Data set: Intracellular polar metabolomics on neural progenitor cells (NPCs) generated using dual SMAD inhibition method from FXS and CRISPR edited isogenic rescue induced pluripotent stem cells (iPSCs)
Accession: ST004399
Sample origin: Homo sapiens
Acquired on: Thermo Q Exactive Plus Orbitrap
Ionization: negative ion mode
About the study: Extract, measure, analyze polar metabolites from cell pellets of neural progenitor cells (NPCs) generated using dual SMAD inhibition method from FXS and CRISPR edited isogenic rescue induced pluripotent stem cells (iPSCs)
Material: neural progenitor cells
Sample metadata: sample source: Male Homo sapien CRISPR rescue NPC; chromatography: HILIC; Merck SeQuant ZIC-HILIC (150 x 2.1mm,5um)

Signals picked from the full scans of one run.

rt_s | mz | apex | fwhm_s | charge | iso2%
11 | 133.051 | 1.6e6 | 9 | - | -
11 | 134.035 | 1.3e6 | 6 | - | -
19 | 124.039 | 1.9e6 | 6 | - | -
19 | 143.034 | 1.0e6 | 41 | - | -
21 | 91.029 | 2.3e6 | 13 | 1 | -
21 | 133.051 | 1.8e6 | 54 | - | -
21 | 134.035 | 1.4e6 | 9 | - | -
21 | 135.043 | 1.2e6 | 69 | - | -
21 | 129.031 | 1.2e6 | 21 | - | -
26 | 124.039 | 1.7e6 | 40 | - | -
26 | 108.044 | 1.2e6 | 6 | - | -
28 | 106.040 | 1.7e7 | 13 | - | -
34 | 161.045 | 7.8e6 | 16 | - | -
34 | 91.029 | 2.0e6 | 7 | - | -
34 | 134.035 | 1.3e6 | 9 | - | -
41 | 129.031 | 1.2e6 | 26 | - | -
45 | 161.045 | 7.9e6 | 47 | - | -
52 | 91.029 | 1.7e6 | 7 | - | -
59 | 76.969 | 2.6e6 | 7 | - | -
62 | 106.040 | 1.6e7 | 13 | - | -
62 | 83.024 | 4.8e6 | 19 | 1 | -
62 | 109.039 | 3.6e6 | 73 | - | -
62 | 91.029 | 2.2e6 | 9 | 1 | -
62 | 82.028 | 1.7e6 | 20 | - | -
62 | 134.035 | 1.5e6 | 16 | - | -
62 | 148.051 | 1.3e6 | 66 | 1 | -
66 | 129.031 | 1.0e6 | 30 | - | -
74 | 124.039 | 1.5e6 | 23 | - | -
74 | 91.029 | 1.4e6 | 9 | - | -
75 | 76.969 | 2.6e6 | 76 | - | -
81 | 91.029 | 1.6e6 | 9 | 1 | -
84 | 133.051 | 1.3e6 | 19 | - | -
88 | 94.979 | 9.2e6 | 90 | - | -
101 | 124.039 | 1.8e6 | 29 | - | -
101 | 133.051 | 1.2e6 | 19 | - | -
102 | 129.031 | 9.2e5 | 53 | - | -
105 | 773.535 | 9.8e5 | 9 | 1 | 16
108 | 883.536 | 9.9e5 | 9 | 1 | -
108 | 810.530 | 9.8e5 | 9 | 1 | -
108 | 421.227 | 2.4e6 | 7 | 1 | 3
